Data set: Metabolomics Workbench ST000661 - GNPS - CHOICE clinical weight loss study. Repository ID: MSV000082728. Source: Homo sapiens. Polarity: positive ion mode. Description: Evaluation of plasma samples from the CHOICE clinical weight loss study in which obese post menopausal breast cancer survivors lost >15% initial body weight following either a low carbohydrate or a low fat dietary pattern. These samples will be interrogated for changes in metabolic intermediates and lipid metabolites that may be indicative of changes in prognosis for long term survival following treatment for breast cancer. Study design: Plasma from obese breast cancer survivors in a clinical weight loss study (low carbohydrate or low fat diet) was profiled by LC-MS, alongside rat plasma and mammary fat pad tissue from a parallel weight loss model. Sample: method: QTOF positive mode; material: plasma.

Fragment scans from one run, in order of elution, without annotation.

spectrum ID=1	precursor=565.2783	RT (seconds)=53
[371.0543,999]
[565.2810,917]
[195.0355,339]
[329.0064,174]
[509.2190,157]
[59.0642,91]
[310.9951,46]
[268.9512,45]
[116.9689,40]
[295.0038,39]
[353.0439,33]
[563.4898,20]
//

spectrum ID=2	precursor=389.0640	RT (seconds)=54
[195.0359,999]
[116.9686,351]
[371.0551,159]
[389.0654,49]
[134.9786,44]
[152.9889,24]
//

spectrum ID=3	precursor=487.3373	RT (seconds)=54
[487.3354,999]
[427.0124,472]
[232.9848,176]
[405.2274,130]
[293.2052,60]
[324.9078,41]
[195.0352,25]
//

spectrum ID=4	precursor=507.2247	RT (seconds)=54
[451.1642,999]
[377.0970,350]
[387.1946,181]
[195.0317,171]
[395.1050,146]
[433.1524,128]
[405.9465,99]
[331.1334,75]
[165.0275,63]
[445.0475,26]
//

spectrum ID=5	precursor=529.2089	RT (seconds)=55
[473.1472,999]
[529.2075,410]
[409.1763,166]
//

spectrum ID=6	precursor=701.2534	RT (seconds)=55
[701.2559,999]
[195.0362,587]
[645.1933,135]
[451.1642,98]
[116.9693,56]
[395.0995,16]
//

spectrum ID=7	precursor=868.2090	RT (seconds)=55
[614.1621,999]
[868.2142,894]
[808.1910,682]
[674.1872,155]
[570.1658,74]
[559.1442,44]
[865.4214,36]
[618.0013,23]
[498.1491,22]
//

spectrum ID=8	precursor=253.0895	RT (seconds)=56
[195.0352,999]
[116.9686,660]
[59.0639,373]
[253.0879,76]
[134.9778,59]
[114.9508,43]
[165.0520,30]
[88.9391,26]
[152.9882,22]
//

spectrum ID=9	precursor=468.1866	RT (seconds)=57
[451.1629,999]
[395.0992,433]
[331.1303,229]
[427.1393,147]
[387.1951,142]
[433.1505,104]
[377.0954,80]
[184.0735,75]
[175.0156,62]
[339.0353,31]
//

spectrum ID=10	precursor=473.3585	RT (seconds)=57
[473.3531,999]
[195.0348,825]
[455.3577,653]
[279.0948,533]
[331.1227,461]
[387.1913,436]
[116.9708,280]
[175.0132,209]
[409.1771,192]
[237.0831,187]
[247.1835,166]
[417.0916,162]
[59.0650,142]
[455.2811,135]
[437.3420,132]
[413.1541,129]
[390.9724,125]
[413.3362,97]
[431.9984,66]
[413.0280,64]
[165.0898,61]
[69.0617,53]
//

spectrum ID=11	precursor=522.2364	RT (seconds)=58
[449.1451,999]
[393.0840,447]
[260.9907,163]
[505.2065,145]
[337.0218,138]
[522.2375,105]
[505.2235,46]
[466.1673,38]
[505.2426,26]
//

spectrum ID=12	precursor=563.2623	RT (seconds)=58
[563.2642,999]
[195.0375,326]
[59.0621,240]
[371.0556,231]
[369.0388,221]
[116.9671,159]
[503.1180,136]
[59.0771,68]
[217.0889,45]
[442.9619,43]
[369.2373,39]
[395.0678,20]
//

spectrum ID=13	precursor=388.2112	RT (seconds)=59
[371.1998,999]
[388.2118,990]
[315.1359,506]
[175.0111,348]
[371.2313,174]
[163.0767,124]
[196.0510,116]
[259.0752,100]
[194.0583,97]
[195.0318,77]
[343.1512,51]
[129.0536,47]
//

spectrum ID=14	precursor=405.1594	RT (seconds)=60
[349.0970,999]
[405.1583,685]
[195.0346,385]
[293.0333,314]
[175.0148,231]
[116.9675,54]
[178.9090,49]
[152.9880,34]
[119.0257,30]
[349.1238,25]
//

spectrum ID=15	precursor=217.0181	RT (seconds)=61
[217.0165,999]
[158.0112,163]
[98.9776,99]
[116.9719,43]
//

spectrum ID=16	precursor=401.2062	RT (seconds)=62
[59.0653,999]
[341.0929,763]
[338.9648,296]
[289.0803,273]
[59.0749,247]
[345.1360,75]
[206.9305,58]
//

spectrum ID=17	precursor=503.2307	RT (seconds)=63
[503.2302,999]
[195.0371,173]
[217.0956,171]
[253.0906,124]
[116.9687,99]
[447.1724,83]
[315.1383,69]
[59.0644,30]
[309.0405,23]
//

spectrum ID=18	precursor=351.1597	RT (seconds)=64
[277.0845,999]
[193.0650,543]
[259.0725,244]
[231.0800,161]
[351.1580,110]
[233.0547,97]
[233.0644,91]
[221.0566,74]
[133.0312,69]
[249.0881,63]
[165.0703,58]
[309.1963,53]
[249.1009,47]
[218.0677,29]
//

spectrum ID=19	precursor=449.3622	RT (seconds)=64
[393.0895,999]
[449.3672,872]
[337.0294,793]
[431.3622,374]
[116.9684,331]
[413.3398,329]
[195.0331,301]
[389.3450,284]
[431.0077,149]
[388.9721,142]
[385.3611,141]
[371.3299,139]
[315.2675,128]
[254.9985,115]
[193.0653,100]
[431.0224,75]
[259.2111,58]
[141.1374,43]
//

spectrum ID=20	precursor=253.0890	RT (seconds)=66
[195.0353,999]
[116.9683,747]
[59.0641,403]
[134.9789,60]
[152.9893,40]
[114.9544,32]
[88.9382,28]
//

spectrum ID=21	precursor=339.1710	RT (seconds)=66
[256.9648,999]
[339.1707,505]
[227.0459,451]
[283.1038,289]
[98.9741,206]
[158.9947,194]
[147.1228,155]
[129.0689,154]
[283.1245,134]
[283.1418,54]
[109.1049,50]
[196.9162,45]
[185.1302,43]
[321.2075,29]
[219.0156,24]
[195.0333,22]
[180.9802,21]
//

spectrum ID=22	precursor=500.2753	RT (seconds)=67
[500.2711,999]
[359.2596,311]
[459.1689,185]
[439.2348,145]
[482.2679,133]
[359.2882,98]
[184.0723,94]
[171.1139,68]
[359.2754,65]
[328.2614,31]
[267.2094,28]
//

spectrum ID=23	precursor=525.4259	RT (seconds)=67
[525.4190,999]
[452.1646,371]
[507.3713,295]
[433.1365,218]
[291.2335,178]
[464.6790,169]
[59.0730,161]
[361.2427,149]
[59.0645,107]
[331.2109,95]
[196.0344,73]
[388.2255,52]
//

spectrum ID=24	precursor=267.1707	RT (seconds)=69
[98.9854,999]
[267.1699,263]
[155.0458,260]
[211.1091,177]
[80.9737,48]
[121.1013,33]
[225.1579,20]
//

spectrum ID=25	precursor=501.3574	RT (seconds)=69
[501.3534,999]
[478.3209,136]
[445.1500,76]
[465.3720,63]
[319.1463,35]
[483.3037,32]
[201.1610,28]
[195.0362,27]
[360.2588,25]
[434.2582,20]
[59.0660,8]
[197.1330,7]
//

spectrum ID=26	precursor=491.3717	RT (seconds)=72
[473.3665,999]
[195.0442,962]
[431.1741,763]
[431.2385,763]
[184.0740,748]
[455.3540,588]
[121.0995,202]
[359.2556,174]
//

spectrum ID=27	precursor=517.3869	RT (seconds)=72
[458.2340,999]
[104.1086,205]
[499.3968,181]
[458.2611,180]
[457.2195,124]
[146.9813,98]
[463.3535,75]
[59.0756,36]
[105.1071,24]
[312.2600,20]
//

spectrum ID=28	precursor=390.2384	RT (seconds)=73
[196.0393,999]
[195.0352,952]
[390.2390,553]
[116.9689,449]
[372.0579,361]
[306.1808,212]
[117.9715,183]
[134.9791,57]
[57.0752,51]
[152.9889,44]
[135.9832,29]
[312.0056,25]
[330.0131,23]
//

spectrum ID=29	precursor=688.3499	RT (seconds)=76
[494.3233,999]
[688.3494,237]
[184.0738,147]
[531.2362,60]
[585.1845,51]
[476.3050,48]
[104.1083,27]
[476.3187,26]
[630.1753,24]
[590.3162,23]
[262.0841,23]
//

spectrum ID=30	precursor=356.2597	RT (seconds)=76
[356.2619,999]
[339.2317,773]
[227.1277,495]
[321.2831,196]
[121.1001,181]
[81.0720,164]
[71.0897,31]
//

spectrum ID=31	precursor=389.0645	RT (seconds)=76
[195.0357,999]
[116.9686,334]
[371.0547,166]
[389.0641,57]
[134.9782,48]
[152.9885,24]
//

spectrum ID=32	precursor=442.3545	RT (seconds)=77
[442.3480,999]
[85.0323,170]
[175.1367,41]
[406.3364,31]
[383.3047,30]
[360.3636,29]
[327.2881,28]
[125.1479,17]
//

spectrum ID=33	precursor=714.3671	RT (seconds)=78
[520.3383,999]
[714.3645,163]
[184.0732,126]
[502.3302,55]
//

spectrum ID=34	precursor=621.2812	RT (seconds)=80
[621.2759,999]
[455.1864,322]
[104.1083,253]
[559.2823,198]
[427.0105,138]
[611.3179,41]
//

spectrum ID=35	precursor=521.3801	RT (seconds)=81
[184.0738,999]
[503.3318,443]
[185.0766,298]
[104.1086,226]
[125.0009,70]
[519.6956,69]
[105.1117,65]
[86.0984,46]
[338.2775,39]
[258.1107,24]
[166.0632,24]
//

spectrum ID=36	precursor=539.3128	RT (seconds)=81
[539.3140,999]
[502.3312,128]
[184.0739,119]
[104.1081,102]
[455.1848,100]
[319.1949,62]
[185.0773,44]
[337.2729,43]
[509.7747,38]
[125.0012,34]
[502.2606,30]
[503.3378,27]
[240.1009,24]
[236.9861,18]
[443.1846,18]
[86.0979,17]
[162.9452,17]
[473.1984,11]
[399.1748,10]
[222.0213,10]
[346.0097,9]
[337.2863,9]
//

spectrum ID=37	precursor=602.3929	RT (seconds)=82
[544.3403,999]
[184.0744,124]
[602.3942,93]
[104.1085,41]
[486.2866,37]
[526.3304,36]
//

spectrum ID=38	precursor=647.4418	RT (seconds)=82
[647.4413,999]
[104.1083,184]
[550.3055,149]
[587.2912,95]
[645.3774,67]
[629.3077,44]
[558.2991,41]
[484.2445,29]
[319.1935,23]
[630.2866,11]
[498.1563,10]
[195.0375,6]
//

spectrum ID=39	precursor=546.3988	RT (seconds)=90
[184.0734,999]
[546.3968,773]
[529.3748,325]
[528.3434,122]
[403.2324,82]
[291.2334,78]
[104.1080,47]
[133.0864,46]
[247.2058,45]
[125.0006,36]
[335.2601,31]
[177.1124,27]
[544.6301,27]
[165.0906,25]
[89.0620,24]
[86.0988,23]
[318.1813,21]
[317.1815,20]
//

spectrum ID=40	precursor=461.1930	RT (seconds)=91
[461.1903,999]
[232.9830,579]
[359.1119,92]
[146.8761,20]
//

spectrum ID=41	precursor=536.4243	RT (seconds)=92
[501.3960,999]
[536.4164,874]
[519.3978,645]
[478.2115,354]
[340.2520,337]
[465.3684,335]
[478.1936,291]
[477.2127,291]
[405.3081,257]
[495.3727,244]
[267.1636,239]
[450.1994,194]
[476.2211,159]
[389.3395,144]
[480.2915,120]
[339.2484,101]
[266.3319,89]
[476.7014,80]
[184.0755,74]
[164.9565,70]
[477.2260,60]
[195.0366,51]
//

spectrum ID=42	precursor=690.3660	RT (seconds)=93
[496.3401,999]
[184.0731,298]
[690.3721,175]
[478.3340,24]
//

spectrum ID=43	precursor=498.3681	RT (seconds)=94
[184.0732,999]
[185.0763,493]
[186.0784,364]
[480.3336,358]
[104.1079,149]
[125.0004,65]
[105.1120,56]
[86.0981,43]
[496.7723,43]
[315.2792,35]
[106.1130,21]
[314.2825,21]
//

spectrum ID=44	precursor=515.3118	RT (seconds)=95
[515.3148,999]
[478.3312,146]
[104.1082,118]
[485.7776,74]
[431.1855,50]
[313.2755,43]
[162.9480,39]
[475.2125,26]
[240.0972,24]
[478.2591,21]
[184.0741,18]
[316.9504,18]
[513.6776,15]
[86.0973,15]
[359.1815,13]
[260.9210,12]
[419.1833,11]
[71.0887,10]
[475.2356,10]
[476.7605,8]
[295.1971,8]
[286.9410,8]
//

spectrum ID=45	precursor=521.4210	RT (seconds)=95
[184.0736,999]
[521.4214,887]
[503.3288,430]
[503.4122,299]
[185.0782,283]
[462.2565,250]
[104.1081,242]
[461.1889,130]
[391.3584,99]
[461.2502,85]
[86.0975,72]
[125.0007,63]
[485.3963,61]
[485.4065,55]
[223.1655,52]
[377.0893,49]
[258.1135,45]
[166.0619,43]
[462.3032,36]
[418.2247,34]
[105.1127,33]
[375.3669,32]
//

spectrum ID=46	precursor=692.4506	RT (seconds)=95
[498.3454,999]
[497.3439,400]
[692.4494,348]
[184.0728,174]
[589.1778,150]
[496.3398,143]
[185.0772,38]
[480.3438,37]
[632.2639,31]
[104.1071,27]
//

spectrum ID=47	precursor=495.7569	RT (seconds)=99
[184.0735,999]
[478.3256,857]
[313.2728,100]
[258.1118,51]
[477.3994,46]
[459.3776,45]
[185.0709,38]
[419.2434,29]
//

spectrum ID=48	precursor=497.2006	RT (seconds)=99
[184.0734,999]
[479.3340,373]
[478.3278,294]
[104.1088,230]
[185.0764,177]
[124.9999,99]
[313.2750,79]
[494.7676,48]
[86.1001,47]
[314.2795,46]
[258.1092,45]
[166.0628,44]
[105.1112,34]
[494.7969,28]
[420.2597,20]
//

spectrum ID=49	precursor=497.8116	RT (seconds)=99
[184.0735,999]
[479.3323,399]
[185.0757,329]
[104.1083,209]
[125.0011,102]
[105.1110,77]
[86.0988,68]
[314.2756,59]
[420.2547,30]
[495.7793,30]
[166.0650,26]
[313.2730,24]
[87.1022,20]
//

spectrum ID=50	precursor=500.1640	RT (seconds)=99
[187.0962,999]
[185.0776,994]
[186.0807,332]
//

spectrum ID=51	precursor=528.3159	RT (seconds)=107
[528.3203,999]
[469.2925,600]
[184.0746,343]
[104.1080,236]
[339.2897,213]
[504.3486,125]
[431.1819,97]
[425.2623,89]
[498.7799,67]
[161.0180,59]
[510.3009,55]
[289.2721,54]
[478.3247,51]
[125.0013,50]
[487.1999,45]
[387.3008,40]
[457.2022,36]
[321.2133,35]
[526.7003,33]
[426.9980,30]
[166.0602,27]
[427.0070,25]
//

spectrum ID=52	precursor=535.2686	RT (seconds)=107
[535.2724,999]
[59.0649,298]
[475.2095,42]
[435.1677,41]
[228.9985,23]
[379.1140,22]
[195.0354,15]
[477.2252,13]
[477.2519,13]
[414.9670,12]
[232.9762,9]
[517.3947,9]
[475.3017,8]
[476.2256,7]
//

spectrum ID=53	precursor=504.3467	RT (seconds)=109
[504.3434,999]
[445.2762,101]
[363.3008,46]
[309.2827,42]
[163.0219,38]
[281.1670,30]
[125.0001,27]
[71.0773,25]
[86.0966,6]
[86.1045,6]
//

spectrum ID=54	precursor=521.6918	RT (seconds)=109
[184.0728,999]
[504.3456,377]
[503.4122,312]
[503.3315,195]
[339.2853,173]
[391.3546,172]
[485.3946,171]
[205.1662,97]
[467.3879,84]
[504.3780,65]
[467.4077,63]
[185.0753,59]
[104.1108,54]
[123.1183,54]
[55.0621,50]
[258.1234,31]
[245.1528,30]
[163.1462,25]
[457.4040,21]
//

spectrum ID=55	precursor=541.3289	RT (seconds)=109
[541.3301,999]
[104.1081,158]
[504.3399,142]
[457.2079,104]
[511.7973,80]
[321.2089,54]
[339.2909,52]
[539.6198,50]
[504.2763,49]
[500.2110,32]
[162.9472,28]
[522.3635,27]
[184.0708,26]
[475.2121,21]
[240.1014,19]
[445.2047,15]
[86.0976,13]
[537.1748,11]
[118.9235,10]
[316.9555,9]
[236.9881,7]
[163.0147,6]
//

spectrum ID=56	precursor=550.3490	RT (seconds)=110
[550.3505,999]
[184.0724,569]
[435.1743,63]
[59.0652,41]
[124.9987,24]
[491.2352,20]
[86.0985,19]
[183.0413,14]
[60.0830,12]
//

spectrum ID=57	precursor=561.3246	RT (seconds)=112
[502.2402,999]
[104.1072,284]
[505.2815,234]
[501.1869,197]
[162.9464,146]
[505.1532,134]
[308.0903,119]
[309.0967,101]
[501.2329,100]
[319.1907,91]
[105.1099,81]
[509.7480,57]
[355.0616,48]
[322.2083,46]
[113.0986,45]
[145.1203,41]
[458.2130,41]
[446.2107,40]
[354.0616,36]
[195.0362,36]
[339.2523,35]
[337.2313,35]
//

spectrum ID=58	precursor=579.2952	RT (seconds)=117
[579.2953,999]
[519.2241,122]
[458.2092,122]
[59.0656,105]
[391.0091,75]
[195.0465,66]
[465.1734,55]
[436.1642,40]
[430.2497,26]
[355.2185,24]
[59.0777,15]
[467.0356,14]
[279.1037,11]
[117.0099,7]
//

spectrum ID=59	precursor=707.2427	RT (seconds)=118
[457.1527,999]
[707.2442,810]
[513.2134,514]
[427.0117,313]
[217.0191,76]
[512.3625,46]
[513.3636,37]
[445.0198,24]
//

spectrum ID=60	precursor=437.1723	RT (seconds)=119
[437.1764,999]
[231.0072,329]
[229.0026,220]
[230.0078,152]
[183.0419,146]
[185.0453,136]
[381.1147,116]
[119.0147,89]
[117.0130,85]
[184.0537,69]
[380.1072,60]
[148.0213,52]
[165.0310,48]
[195.0360,36]
[83.0486,31]
[118.0139,28]
[166.0350,26]
[135.0217,26]
[57.0772,23]
[167.0372,22]
[59.0631,20]
[147.0197,18]
//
